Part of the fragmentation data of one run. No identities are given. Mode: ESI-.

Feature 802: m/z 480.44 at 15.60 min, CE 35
347.25:42 415.32:29 418.13:30 418.93:29 434.05:22 450.75:100 462.91:58 464.94:22 469.91:29 471.32:40

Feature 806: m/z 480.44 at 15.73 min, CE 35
431.90:90 433.64:100 435.09:56 436.11:89 458.15:38 461.90:69 463.01:30 471.51:34

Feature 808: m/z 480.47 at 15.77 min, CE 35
417.68:36 434.05:35 435.96:24 436.73:49 442.10:52 454.02:36 457.24:62 457.93:100 462.01:52 471.30:95

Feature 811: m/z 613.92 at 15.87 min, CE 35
539.81:29 551.48:76 568.07:100 595.45:40 596.12:72

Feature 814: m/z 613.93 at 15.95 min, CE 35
477.54:43 567.83:100 581.82:56 595.88:27 613.73:36

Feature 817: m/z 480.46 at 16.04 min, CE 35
219.20:24 409.09:17 412.78:21 423.61:21 434.04:96 434.85:42 435.99:46 461.62:29 469.84:22 471.49:100

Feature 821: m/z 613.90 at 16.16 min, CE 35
521.94:24 555.21:23 567.77:15 569.71:27 582.63:27 590.44:78 599.91:94 613.92:100

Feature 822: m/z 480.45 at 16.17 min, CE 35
282.76:21 389.80:23 398.83:24 406.10:20 407.99:38 418.80:52 433.77:43 446.49:100 457.31:31 471.29:68

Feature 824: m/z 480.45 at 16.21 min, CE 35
196.06:20 225.06:32 396.96:20 427.88:30 433.48:23 435.90:100 436.56:18 457.43:65 462.09:25 463.61:21

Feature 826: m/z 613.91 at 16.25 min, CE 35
486.00:81 548.50:87 585.10:37 595.70:23 613.61:100

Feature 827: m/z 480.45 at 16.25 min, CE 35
367.49:38 379.79:71 384.87:33 406.77:41 433.78:27 436.46:85 450.63:58 452.84:18 457.41:37 471.50:100

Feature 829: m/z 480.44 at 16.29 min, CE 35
331.29:25 390.92:40 394.90:43 434.04:41 436.89:43 461.82:100 462.81:27 480.82:31

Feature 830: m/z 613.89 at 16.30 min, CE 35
540.01:32 552.13:23 595.89:56 607.21:100 614.18:39

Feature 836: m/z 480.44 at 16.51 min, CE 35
301.00:10 391.02:22 434.14:23 436.99:15 445.77:10 456.61:10 457.58:17 462.32:100 465.28:26 471.48:52

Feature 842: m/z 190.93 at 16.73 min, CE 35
146.95:100

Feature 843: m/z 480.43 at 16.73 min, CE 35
333.94:16 334.95:83 336.49:34 392.58:20 424.88:45 435.41:14 436.60:64 438.68:19 457.00:100 461.86:16

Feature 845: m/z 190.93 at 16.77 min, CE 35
115.11:2 146.92:100 148.45:2 163.00:5

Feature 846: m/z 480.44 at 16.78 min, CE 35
409.22:21 411.78:12 431.93:100 433.03:14 434.61:22 436.04:52 436.91:16 461.79:56 471.52:48

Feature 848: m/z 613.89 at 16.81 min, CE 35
464.10:46 545.84:11 567.62:100 578.14:60 595.85:76

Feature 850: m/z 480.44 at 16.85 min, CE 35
390.95:21 391.81:18 392.53:17 419.07:24 427.01:32 434.93:13 435.84:26 462.50:30 464.87:50 471.29:100

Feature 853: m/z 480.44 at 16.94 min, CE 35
333.91:55 393.22:18 433.88:93 436.79:100 457.67:31 461.65:94 462.99:33 471.43:90

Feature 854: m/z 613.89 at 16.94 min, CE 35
523.86:15 526.89:12 559.42:74 567.95:40 570.73:18 591.06:100 596.89:20 605.31:63

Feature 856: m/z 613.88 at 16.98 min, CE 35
493.73:29 577.33:32 582.00:34 590.57:100 596.14:46 604.48:54

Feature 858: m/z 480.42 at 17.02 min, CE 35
311.00:53 368.74:36 390.06:25 413.62:39 418.86:27 434.87:50 448.08:24 449.33:25 462.88:38 471.11:100

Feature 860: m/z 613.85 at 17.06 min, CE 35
557.50:72 573.27:35 591.46:16 596.73:32 605.40:100 607.51:54 614.00:18

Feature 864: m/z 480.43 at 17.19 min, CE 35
334.86:85 350.24:18 362.76:11 390.75:29 436.42:79 449.34:79 457.30:66 461.98:100

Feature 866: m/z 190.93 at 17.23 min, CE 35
72.92:2 146.89:100

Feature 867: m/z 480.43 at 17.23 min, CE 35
391.67:32 418.88:59 433.16:15 434.37:42 452.00:22 461.38:100 462.08:58 470.31:18 470.95:31 471.81:39

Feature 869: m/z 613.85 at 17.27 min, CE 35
525.89:53 567.74:92 569.96:97 590.18:100 591.17:83 604.90:98

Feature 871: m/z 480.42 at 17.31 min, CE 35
292.17:12 389.79:21 418.03:37 434.89:23 436.02:19 437.01:96 457.05:35 458.87:40 461.97:22 471.34:100

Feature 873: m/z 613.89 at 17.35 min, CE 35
469.86:35 578.44:67 585.74:61 596.71:48 603.19:100

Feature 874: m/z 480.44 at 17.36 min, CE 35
324.48:31 407.01:100 427.89:51 434.16:72 436.06:74 444.72:37 448.55:82 454.35:48 457.65:59 461.96:73

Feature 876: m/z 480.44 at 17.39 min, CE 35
288.84:7 334.86:100 370.49:5 393.03:8 429.30:13 434.73:6 436.77:7 450.15:6 457.07:54 461.79:7

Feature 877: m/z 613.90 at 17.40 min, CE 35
499.34:40 523.86:39 525.64:49 555.14:20 567.83:87 590.31:100

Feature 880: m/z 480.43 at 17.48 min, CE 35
337.00:19 351.87:19 417.04:12 434.35:54 435.55:75 461.92:72 462.69:20 471.26:100

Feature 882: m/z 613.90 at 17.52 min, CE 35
539.88:36 567.83:61 573.21:88 590.79:39 591.85:47 595.92:24 604.77:100

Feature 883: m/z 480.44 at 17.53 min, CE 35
281.18:30 349.70:30 427.37:18 434.17:89 443.85:25 456.79:14 457.82:15 459.73:57 462.04:32 471.38:100

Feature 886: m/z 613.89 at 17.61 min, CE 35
525.90:10 545.87:31 569.48:9 570.29:30 585.16:14 596.12:100 604.78:21

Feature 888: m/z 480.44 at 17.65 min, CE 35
354.76:15 374.28:17 392.55:20 436.00:74 457.51:90 459.55:15 461.64:86 462.25:9 471.39:100

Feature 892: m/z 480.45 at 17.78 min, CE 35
389.92:26 396.05:20 437.10:50 447.70:58 457.36:68 461.93:100 462.90:58 465.84:27 471.31:76 480.55:69

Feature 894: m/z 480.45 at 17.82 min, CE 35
388.35:10 389.87:21 433.97:100 436.98:23 448.87:17 461.81:17 470.86:28

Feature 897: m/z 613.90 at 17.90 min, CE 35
525.83:17 526.75:54 552.55:35 569.79:26 582.90:93 595.87:100 604.82:25

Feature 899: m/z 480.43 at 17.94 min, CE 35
281.11:17 335.02:21 433.90:31 434.92:33 441.37:16 458.76:26 461.70:19 462.67:41 470.97:100 471.69:22

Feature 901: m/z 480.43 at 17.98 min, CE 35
379.38:20 392.89:62 417.90:31 422.18:32 433.82:32 435.74:83 457.36:42 462.02:50 462.82:100 472.00:89

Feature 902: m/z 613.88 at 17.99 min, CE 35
433.68:38 483.00:76 522.61:21 524.22:35 549.89:40 566.56:51 580.19:100 591.95:56 596.41:43 604.45:23

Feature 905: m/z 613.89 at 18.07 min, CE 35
567.30:15 568.01:31 568.89:16 569.72:19 591.30:100 595.46:32 604.01:66

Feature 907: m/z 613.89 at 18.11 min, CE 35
558.95:44 567.44:75 580.97:100 588.39:14 591.14:94 604.81:33 605.73:91

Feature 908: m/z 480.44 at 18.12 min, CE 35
334.94:31 389.22:31 406.82:50 411.82:65 415.37:36 436.05:47 443.90:48 449.69:21 462.84:25 471.77:100

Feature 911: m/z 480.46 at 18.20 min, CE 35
390.20:32 411.79:41 434.03:24 436.08:80 461.12:22 461.95:81 462.61:99 464.76:52 471.27:100

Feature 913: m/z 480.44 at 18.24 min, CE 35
337.03:36 351.15:40 388.84:19 389.51:62 392.05:10 393.21:39 433.89:100 450.03:11 461.80:65 471.08:92

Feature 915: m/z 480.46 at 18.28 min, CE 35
331.16:49 390.96:23 391.94:30 405.96:16 433.93:100 434.68:83 444.45:58 462.06:95 467.08:23

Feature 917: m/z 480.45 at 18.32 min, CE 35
389.55:66 418.77:13 420.74:26 433.77:15 435.10:29 436.86:12 444.10:18 462.85:26 470.91:43 471.79:100

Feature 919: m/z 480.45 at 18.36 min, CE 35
391.15:14 391.84:18 393.05:18 433.82:60 435.87:100 462.92:41 463.61:76

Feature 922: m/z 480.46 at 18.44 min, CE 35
275.91:41 290.77:22 365.62:21 380.05:17 397.14:23 412.21:33 435.02:31 452.32:78 457.55:100 462.74:42

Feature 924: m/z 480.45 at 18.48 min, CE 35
222.72:18 407.98:20 416.82:9 422.91:14 432.44:27 435.02:31 457.46:62 461.95:100 462.85:49 471.78:86

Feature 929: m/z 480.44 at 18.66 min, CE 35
374.77:12 391.04:8 392.83:14 434.51:17 435.43:12 443.99:8 452.44:13 457.17:100 461.42:35 471.00:36

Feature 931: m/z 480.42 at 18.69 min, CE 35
364.05:34 390.18:70 400.83:15 433.79:88 436.30:100 441.98:20 448.40:50 456.86:46 461.92:71 471.87:71

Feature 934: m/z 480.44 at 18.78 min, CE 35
168.95:21 331.11:21 410.00:21 435.05:24 435.81:23 436.72:84 459.13:29 461.98:78 464.88:100 471.91:43

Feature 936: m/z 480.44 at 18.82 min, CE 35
203.06:28 280.84:12 334.90:29 336.72:11 373.89:21 434.04:21 434.75:25 435.94:100 439.85:27 457.22:17

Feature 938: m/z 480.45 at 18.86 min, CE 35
352.20:100 392.73:31 434.01:33 434.70:34 435.48:29 442.09:42 457.35:69 461.34:64 469.82:25 471.48:53

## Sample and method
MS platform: LTQ-FT (Thermo Fisher Scientific)
Sample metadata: blank injection
Title: LC-MS analysis of parsley
